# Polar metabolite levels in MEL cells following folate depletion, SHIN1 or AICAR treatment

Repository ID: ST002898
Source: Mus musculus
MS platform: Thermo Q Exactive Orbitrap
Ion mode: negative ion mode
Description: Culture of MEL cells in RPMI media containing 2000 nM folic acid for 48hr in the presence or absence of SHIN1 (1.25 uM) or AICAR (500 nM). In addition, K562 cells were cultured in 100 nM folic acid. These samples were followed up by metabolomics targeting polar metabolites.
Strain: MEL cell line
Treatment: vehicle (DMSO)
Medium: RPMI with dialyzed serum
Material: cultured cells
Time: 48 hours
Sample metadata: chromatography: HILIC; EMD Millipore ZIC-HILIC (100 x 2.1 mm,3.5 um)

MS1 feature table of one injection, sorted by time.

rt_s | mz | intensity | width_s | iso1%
1074 | 772.248 | 4.5e5 | 18 | 92
1074 | 387.878 | 3.2e5 | 16 | -
1074 | 122.972 | 2.7e5 | 30 | -
1074 | 277.924 | 2.6e5 | 17 | -
1074 | 944.024 | 2.5e5 | 21 | -
1074 | 719.097 | 2.5e5 | 11 | -
1074 | 310.934 | 2.3e5 | 10 | -
1074 | 760.755 | 2.2e5 | 14 | -
1074 | 270.942 | 2.1e5 | 23 | -
1074 | 895.705 | 2.0e5 | 10 | -
1074 | 124.001 | 1.6e5 | 18 | -
1074 | 860.385 | 1.6e5 | 21 | 116
1074 | 707.771 | 1.5e5 | 24 | -
1074 | 256.926 | 1.5e5 | 18 | -
1074 | 747.746 | 1.5e5 | 20 | -
1074 | 356.903 | 1.5e5 | 20 | -
1074 | 364.873 | 1.4e5 | 20 | -
1074 | 697.107 | 1.3e5 | 17 | -
1074 | 951.191 | 1.2e5 | 13 | -
1074 | 100.219 | 1.1e5 | 20 | -
1074 | 103.413 | 1.1e5 | 20 | -
1074 | 82.087 | 9.8e4 | 14 | -
1074 | 246.897 | 9.5e4 | 26 | -
1074 | 366.884 | 8.9e4 | 20 | -
1074 | 164.978 | 8.6e4 | 18 | -
1074 | 165.973 | 7.7e4 | 27 | -
1074 | 556.806 | 6.8e4 | 14 | -
1075 | 877.710 | 9.3e5 | 16 | 28
1075 | 719.264 | 6.0e5 | 18 | 86
1075 | 983.674 | 4.3e5 | 14 | -
1075 | 454.351 | 2.9e5 | 16 | 48
1075 | 315.401 | 2.5e5 | 20 | -
1075 | 684.109 | 2.1e5 | 13 | -
1075 | 91.637 | 2.0e5 | 17 | -
1075 | 931.192 | 1.9e5 | 20 | -
1075 | 737.418 | 1.9e5 | 14 | -
1075 | 866.720 | 1.8e5 | 18 | -
1075 | 505.833 | 1.7e5 | 13 | -
1075 | 142.982 | 1.6e5 | 24 | -
1075 | 311.891 | 1.5e5 | 17 | -
1075 | 416.899 | 1.3e5 | 20 | -
1075 | 73.978 | 1.3e5 | 18 | -
1075 | 931.358 | 1.2e5 | 11 | -
1075 | 73.977 | 1.1e5 | 20 | -
1075 | 70.313 | 1.1e5 | 18 | -
1075 | 103.411 | 1.0e5 | 17 | -
1075 | 482.870 | 1.0e5 | 14 | -
1075 | 82.973 | 1.0e5 | 30 | -
1075 | 76.200 | 9.8e4 | 18 | -
1075 | 82.086 | 9.5e4 | 14 | -
1075 | 515.830 | 8.4e4 | 17 | -
1075 | 73.727 | 7.1e4 | 14 | -
1076 | 246.942 | 8.6e5 | 26 | -
1076 | 825.730 | 7.5e5 | 17 | -
1076 | 335.397 | 6.4e5 | 17 | -
1076 | 560.316 | 5.3e5 | 17 | 65
1076 | 354.892 | 4.7e5 | 20 | -
1076 | 400.840 | 3.6e5 | 23 | -
1076 | 82.975 | 3.5e5 | 24 | -
1076 | 825.229 | 2.9e5 | 14 | -
1076 | 100.001 | 2.8e5 | 23 | -
1076 | 661.449 | 2.1e5 | 17 | -
1076 | 692.783 | 2.1e5 | 14 | -
1076 | 732.428 | 2.0e5 | 14 | -
1076 | 878.211 | 2.0e5 | 20 | 129
1076 | 900.695 | 1.8e5 | 10 | -
1076 | 958.677 | 1.7e5 | 14 | -
1076 | 156.955 | 1.7e5 | 21 | -
1076 | 813.736 | 1.5e5 | 16 | -
1076 | 294.917 | 1.5e5 | 16 | -
1076 | 386.880 | 1.4e5 | 23 | -
1076 | 409.867 | 1.4e5 | 17 | -
1076 | 250.920 | 1.1e5 | 24 | -
1076 | 715.758 | 1.0e5 | 11 | -
1076 | 242.945 | 1.0e5 | 16 | -
1076 | 808.397 | 8.6e4 | 10 | -
1076 | 85.751 | 8.5e4 | 17 | -
1076 | 644.786 | 8.4e4 | 18 | -
1078 | 202.952 | 7.7e5 | 26 | -
1078 | 758.756 | 4.6e5 | 18 | -
1078 | 799.729 | 4.1e5 | 14 | 38
1078 | 845.226 | 3.7e5 | 13 | -
1078 | 648.119 | 3.4e5 | 18 | -
1078 | 895.371 | 2.8e5 | 17 | -
1078 | 865.376 | 2.6e5 | 10 | -
1078 | 266.928 | 2.6e5 | 39 | -
1078 | 313.917 | 2.6e5 | 26 | -
1078 | 905.693 | 2.6e5 | 16 | -
1078 | 719.431 | 2.5e5 | 11 | -
1078 | 662.774 | 2.5e5 | 14 | -
1078 | 694.265 | 2.4e5 | 11 | 89
1078 | 830.051 | 2.3e5 | 13 | -
1078 | 369.385 | 1.6e5 | 17 | -
1078 | 376.906 | 1.6e5 | 24 | -
1078 | 331.893 | 1.3e5 | 17 | -
1078 | 554.812 | 1.2e5 | 16 | -
1078 | 349.389 | 1.1e5 | 7 | -
1078 | 162.904 | 9.0e4 | 23 | -
1078 | 146.979 | 8.8e4 | 27 | -
1078 | 83.725 | 8.2e4 | 24 | -
1079 | 832.714 | 5.4e5 | 14 | 21
1079 | 188.930 | 3.5e5 | 24 | -
1079 | 885.697 | 3.4e5 | 13 | -
1079 | 376.370 | 3.2e5 | 16 | -
1079 | 794.730 | 2.9e5 | 9 | -
1079 | 102.990 | 2.9e5 | 28 | -
1079 | 938.678 | 2.7e5 | 11 | -
1079 | 688.767 | 2.5e5 | 17 | -
1079 | 724.088 | 2.2e5 | 17 | -
1079 | 204.970 | 2.1e5 | 24 | -
1079 | 898.708 | 1.7e5 | 18 | -
1079 | 825.061 | 1.7e5 | 29 | -
1079 | 702.097 | 1.5e5 | 13 | -
1079 | 641.282 | 1.5e5 | 11 | -
1079 | 842.704 | 1.4e5 | 13 | -
1079 | 168.961 | 1.2e5 | 28 | -
1079 | 821.722 | 1.2e5 | 11 | -
1079 | 830.720 | 9.3e4 | 11 | -
1079 | 986.660 | 8.4e4 | 11 | -
1079 | 503.822 | 8.2e4 | 9 | -
1081 | 746.745 | 9.1e5 | 16 | -
1081 | 587.797 | 9.0e5 | 16 | 24
1081 | 779.733 | 6.3e5 | 13 | 30
1081 | 852.712 | 4.3e5 | 13 | -
1081 | 162.954 | 3.4e5 | 26 | -
1081 | 668.764 | 3.1e5 | 14 | -
1081 | 759.411 | 3.0e5 | 17 | -
1081 | 120.972 | 2.5e5 | 110 | -
1081 | 808.061 | 2.5e5 | 11 | -
1081 | 843.384 | 2.5e5 | 13 | -
1081 | 674.270 | 2.4e5 | 13 | 68
1081 | 314.918 | 2.1e5 | 21 | -
1081 | 747.247 | 1.8e5 | 11 | -
1081 | 514.819 | 1.8e5 | 11 | -
1081 | 141.981 | 1.8e5 | 28 | -
1081 | 100.982 | 1.7e5 | 17 | -
1081 | 947.671 | 1.3e5 | 9 | -
1081 | 145.979 | 1.1e5 | 26 | -
1081 | 606.788 | 9.3e4 | 14 | -
1081 | 296.918 | 7.4e4 | 14 | -
1081 | 140.965 | 7.3e4 | 24 | -
1082 | 461.836 | 6.2e5 | 13 | -
1082 | 409.356 | 4.7e5 | 14 | -
1082 | 568.303 | 2.0e5 | 10 | 67
1082 | 621.286 | 1.9e5 | 11 | 87
1082 | 336.889 | 1.2e5 | 28 | -
1082 | 991.662 | 1.2e5 | 17 | -
1082 | 228.957 | 7.0e4 | 10 | -
1084 | 302.890 | 4.1e5 | 16 | -
1084 | 807.715 | 2.0e5 | 13 | -
1084 | 162.954 | 2.0e5 | 10 | -
1084 | 893.684 | 1.8e5 | 11 | -
1084 | 913.681 | 1.7e5 | 11 | -
1084 | 122.963 | 1.7e5 | 20 | -
1084 | 800.054 | 1.6e5 | 10 | -
1084 | 694.092 | 1.3e5 | 7 | -
1084 | 755.236 | 1.1e5 | 9 | 83
1084 | 813.387 | 9.8e4 | 7 | -
1084 | 173.957 | 6.6e4 | 13 | -
1085 | 734.736 | 8.6e5 | 14 | 20
1085 | 946.667 | 7.3e5 | 13 | -
1085 | 681.755 | 6.5e5 | 10 | 13
1085 | 648.767 | 5.2e5 | 10 | -
1085 | 754.735 | 3.6e5 | 10 | 26
1085 | 356.374 | 3.5e5 | 11 | -
1085 | 787.720 | 3.1e5 | 10 | -
1085 | 534.814 | 2.9e5 | 11 | -
1085 | 727.251 | 2.4e5 | 13 | -
1085 | 860.698 | 1.8e5 | 9 | -
1085 | 343.384 | 1.8e5 | 11 | 68
1085 | 729.411 | 1.6e5 | 10 | -
1085 | 818.714 | 1.4e5 | 9 | -
1085 | 588.299 | 1.4e5 | 14 | -
1085 | 815.703 | 1.4e5 | 7 | -
1085 | 924.681 | 1.4e5 | 16 | -
1085 | 880.694 | 1.1e5 | 11 | -
1085 | 708.757 | 1.1e5 | 14 | -
1085 | 542.801 | 9.5e4 | 10 | -
1085 | 322.886 | 8.5e4 | 11 | -
1086 | 595.784 | 4.9e5 | 9 | 29
1086 | 575.788 | 4.0e5 | 9 | -
1086 | 701.751 | 4.0e5 | 10 | 44
1086 | 500.823 | 3.4e5 | 14 | -
1086 | 962.641 | 3.2e5 | 10 | -
1086 | 709.737 | 2.6e5 | 7 | -
1086 | 629.274 | 1.6e5 | 10 | -
1086 | 670.762 | 1.2e5 | 10 | -
1086 | 162.969 | 7.3e4 | 10 | -
1088 | 856.677 | 6.6e5 | 9 | -
1088 | 469.823 | 3.5e5 | 10 | -
1088 | 328.888 | 3.2e5 | 14 | -
1088 | 742.722 | 2.4e5 | 7 | -
1088 | 689.742 | 2.3e5 | 9 | 58
1088 | 417.343 | 2.0e5 | 10 | -
1088 | 762.721 | 1.7e5 | 9 | -
1088 | 795.706 | 1.6e5 | 9 | -
1088 | 364.361 | 1.1e5 | 9 | -
1088 | 823.689 | 1.0e5 | 6 | -
1088 | 204.921 | 9.8e4 | 13 | -
1088 | 896.668 | 8.2e4 | 7 | -
1089 | 644.745 | 8.0e5 | 11 | 16
1089 | 750.712 | 4.6e5 | 10 | -
1089 | 636.758 | 4.0e5 | 7 | -
1089 | 603.771 | 3.3e5 | 9 | 40
1089 | 656.754 | 2.7e5 | 9 | -
1089 | 477.810 | 2.6e5 | 9 | 39
1089 | 583.775 | 2.6e5 | 9 | -
1089 | 697.728 | 1.7e5 | 9 | -
1089 | 684.739 | 1.6e5 | 11 | -
1089 | 580.771 | 1.5e5 | 10 | -
1089 | 664.741 | 1.4e5 | 10 | -
1089 | 384.357 | 1.3e5 | 7 | -
1089 | 717.724 | 1.3e5 | 6 | -
1089 | 204.902 | 1.1e5 | 7 | -
1089 | 770.709 | 1.1e5 | 7 | -
1089 | 803.693 | 1.1e5 | 7 | -
1089 | 858.677 | 8.5e4 | 11 | -
1089 | 752.712 | 8.3e4 | 7 | -
1089 | 558.777 | 7.8e4 | 6 | -
1089 | 550.788 | 6.4e4 | 6 | -
1091 | 578.772 | 6.9e5 | 10 | -
1091 | 139.975 | 5.8e5 | 6 | -
1091 | 288.895 | 3.5e5 | 16 | -
1091 | 391.843 | 2.8e5 | 10 | 29
1091 | 872.650 | 2.4e5 | 9 | -
1091 | 611.760 | 1.8e5 | 7 | -
1091 | 978.615 | 1.6e5 | 9 | -
1091 | 591.762 | 1.5e5 | 7 | -
1091 | 705.716 | 1.4e5 | 7 | -
1091 | 653.731 | 9.9e4 | 6 | -
1091 | 394.860 | 8.6e4 | 9 | -
1092 | 371.846 | 5.7e5 | 10 | 33
1092 | 766.686 | 2.7e5 | 9 | -
1092 | 485.797 | 2.2e5 | 9 | -
1092 | 888.624 | 2.0e5 | 9 | -
1092 | 358.856 | 1.7e5 | 7 | -
1092 | 619.746 | 1.6e5 | 7 | -
1092 | 652.732 | 1.3e5 | 6 | -
1092 | 672.728 | 1.3e5 | 7 | -
1092 | 700.713 | 1.1e5 | 10 | -
1092 | 662.718 | 1.1e5 | 10 | -
1092 | 596.745 | 1.0e5 | 10 | -
1092 | 725.711 | 9.2e4 | 7 | -
1092 | 713.701 | 8.9e4 | 6 | -
1094 | 554.754 | 6.7e5 | 11 | -
1094 | 222.923 | 5.6e5 | 17 | -
1094 | 660.719 | 4.6e5 | 10 | -
1094 | 594.746 | 3.9e5 | 10 | -
1094 | 516.798 | 1.8e5 | 13 | -
1094 | 599.750 | 1.2e5 | 7 | -
1094 | 607.736 | 1.2e5 | 6 | -
1094 | 493.784 | 1.1e5 | 9 | -
1094 | 668.706 | 9.5e4 | 6 | -
1094 | 627.734 | 8.0e4 | 9 | -
1094 | 244.892 | 7.5e4 | 13 | -
1094 | 784.659 | 7.4e4 | 7 | -
1094 | 638.738 | 6.3e4 | 9 | -
1095 | 488.781 | 8.9e5 | 10 | 4
1095 | 440.802 | 4.0e5 | 9 | 31
1095 | 379.833 | 2.5e5 | 10 | 31
1095 | 610.722 | 2.3e5 | 10 | -
1095 | 180.932 | 2.3e5 | 16 | -
1095 | 782.659 | 2.1e5 | 9 | -
1095 | 532.771 | 2.1e5 | 10 | -
1095 | 300.872 | 2.0e5 | 13 | -
1095 | 556.752 | 1.6e5 | 10 | -
1095 | 798.632 | 1.6e5 | 9 | -
1095 | 399.829 | 1.4e5 | 9 | 43
1095 | 134.973 | 1.3e5 | 10 | -
1095 | 904.597 | 1.1e5 | 9 | -
1095 | 410.834 | 1.0e5 | 13 | -
1095 | 635.720 | 7.8e4 | 7 | -
1095 | 678.694 | 7.3e4 | 11 | -
1095 | 612.720 | 7.0e4 | 9 | -
1096 | 504.755 | 5.8e5 | 10 | -
1096 | 570.728 | 5.7e5 | 9 | -
1096 | 304.869 | 4.4e5 | 13 | -
1096 | 676.695 | 2.5e5 | 9 | -
1096 | 344.862 | 1.8e5 | 10 | -
1096 | 161.957 | 1.7e5 | 16 | -
1096 | 501.771 | 1.5e5 | 7 | 39
1096 | 426.808 | 1.5e5 | 12 | -
1096 | 572.726 | 1.4e5 | 10 | -
1096 | 626.696 | 1.3e5 | 9 | -
1096 | 814.607 | 1.3e5 | 7 | -
1096 | 387.820 | 1.3e5 | 9 | 30
1096 | 654.711 | 9.0e4 | 7 | -
1096 | 282.903 | 8.8e4 | 13 | -
1096 | 509.758 | 8.2e4 | 7 | -
1096 | 670.686 | 7.8e4 | 10 | -
1096 | 395.807 | 7.3e4 | 7 | -
1096 | 732.660 | 7.1e4 | 10 | -
1096 | 550.743 | 7.1e4 | 9 | -
1096 | 920.573 | 6.9e4 | 9 | -
1096 | 306.867 | 6.4e4 | 10 | -
1098 | 586.702 | 3.8e5 | 10 | -
1098 | 548.745 | 2.3e5 | 10 | -
1098 | 692.668 | 1.9e5 | 7 | -
1098 | 506.754 | 1.5e5 | 10 | -
1098 | 202.940 | 1.5e5 | 17 | -
1098 | 404.826 | 1.3e5 | 13 | -
1098 | 708.642 | 1.1e5 | 10 | -
1098 | 588.700 | 1.1e5 | 10 | -
1098 | 116.955 | 9.3e4 | 10 | -
1098 | 686.661 | 8.9e4 | 9 | -
1098 | 631.698 | 8.5e4 | 6 | -
1098 | 710.641 | 7.2e4 | 12 | -
1098 | 262.903 | 6.2e4 | 17 | -
1098 | 694.667 | 6.1e4 | 10 | -
1099 | 194.908 | 3.5e5 | 17 | -
1099 | 520.729 | 2.9e5 | 12 | -
1099 | 564.720 | 2.0e5 | 10 | -
1099 | 456.776 | 1.4e5 | 7 | -
1099 | 522.727 | 1.1e5 | 13 | -
1099 | 360.836 | 1.1e5 | 13 | -
1099 | 216.931 | 1.1e5 | 19 | -
1099 | 282.887 | 1.0e5 | 16 | -
1099 | 830.580 | 7.8e4 | 7 | -
1099 | 444.780 | 6.2e4 | 12 | -
1101 | 442.782 | 1.9e5 | 15 | -
1101 | 602.675 | 1.9e5 | 12 | -
1101 | 238.897 | 1.5e5 | 16 | -
1101 | 566.718 | 9.4e4 | 9 | -
1101 | 724.616 | 9.4e4 | 10 | -
1101 | 604.674 | 9.4e4 | 12 | -
1101 | 642.669 | 7.8e4 | 10 | -
1102 | 320.843 | 6.9e5 | 16 | 5
1102 | 480.737 | 6.6e5 | 13 | 7
1102 | 162.947 | 4.2e5 | 25 | -
1102 | 416.763 | 2.2e5 | 15 | -
1102 | 536.703 | 1.4e5 | 16 | -
1102 | 177.931 | 1.1e5 | 19 | -
1102 | 280.849 | 7.5e4 | 10 | -
1102 | 582.692 | 6.5e4 | 12 | -
1102 | 196.906 | 6.3e4 | 13 | -
1104 | 216.915 | 6.9e5 | 21 | -
1104 | 414.765 | 5.9e5 | 15 | -
1104 | 496.711 | 3.5e5 | 18 | -
1104 | 260.905 | 2.8e5 | 20 | -
1104 | 420.800 | 2.5e5 | 15 | -
1104 | 458.756 | 2.0e5 | 16 | -
1104 | 618.651 | 1.5e5 | 13 | -
1104 | 580.694 | 1.4e5 | 15 | -
1104 | 97.984 | 1.3e5 | 23 | -
1104 | 141.973 | 1.2e5 | 25 | -
1104 | 538.701 | 9.9e4 | 12 | -
1104 | 298.876 | 8.1e4 | 19 | -
1104 | 552.677 | 7.4e4 | 15 | -
1104 | 422.798 | 7.4e4 | 12 | -
1104 | 460.753 | 6.7e4 | 16 | -
1104 | 376.810 | 6.6e4 | 13 | -
1105 | 336.817 | 8.4e5 | 16 | 4
1105 | 498.709 | 1.7e5 | 16 | -
1107 | 156.913 | 3.4e5 | 22 | -
1107 | 376.771 | 2.2e5 | 16 | -
1107 | 254.871 | 1.6e5 | 16 | -
1107 | 596.668 | 1.0e5 | 15 | -
1107 | 240.857 | 9.4e4 | 18 | -
1108 | 374.773 | 6.0e5 | 16 | -
1108 | 172.926 | 3.1e5 | 21 | -
1108 | 74.968 | 2.9e5 | 25 | -
1108 | 436.773 | 2.5e5 | 15 | -
1108 | 298.861 | 2.1e5 | 18 | -
1108 | 430.739 | 2.1e5 | 15 | -
1108 | 161.952 | 1.3e5 | 23 | -
1108 | 156.939 | 1.1e5 | 27 | -
1108 | 474.729 | 1.1e5 | 15 | -
1108 | 438.771 | 9.5e4 | 16 | -
1108 | 218.914 | 9.1e4 | 21 | -
1108 | 134.970 | 8.2e4 | 26 | -
1108 | 314.850 | 6.8e4 | 16 | -
1110 | 172.917 | 1.1e5 | 28 | -
1110 | 634.625 | 6.8e4 | 16 | -
1111 | 99.009 | 1.7e5 | 84 | -
1111 | 512.685 | 1.2e5 | 16 | -
1111 | 224.165 | 8.7e4 | 31 | -
1111 | 432.737 | 8.3e4 | 16 | -
1111 | 232.905 | 6.8e4 | 21 | -
1113 | 173.009 | 3.0e5 | 64 | -
1114 | 117.955 | 8.2e4 | 31 | -
1119 | 96.977 | 9.5e4 | 9 | -
1123 | 75.009 | 1.7e5 | 16 | -
1126 | 448.789 | 1.1e5 | 13 | -
1128 | 90.971 | 1.3e5 | 31 | -
1129 | 366.844 | 1.1e5 | 18 | -
1131 | 432.815 | 7.4e4 | 18 | -
1132 | 94.993 | 5.0e5 | 44 | -
1132 | 96.977 | 9.2e4 | 10 | -
1134 | 310.877 | 1.4e5 | 36 | -
1137 | 350.870 | 1.2e5 | 28 | -
1140 | 94.993 | 5.2e5 | 9 | -
1141 | 105.019 | 3.0e5 | 13 | -
1145 | 90.971 | 1.4e5 | 18 | -
1145 | 96.977 | 9.0e4 | 12 | -
1147 | 116.959 | 3.7e5 | 21 | -
1148 | 146.966 | 3.6e5 | 51 | -
1148 | 75.009 | 1.7e5 | 10 | -
1150 | 89.024 | 1.7e5 | 19 | -
1151 | 228.931 | 3.8e5 | 49 | -
1151 | 334.896 | 1.5e5 | 13 | 5
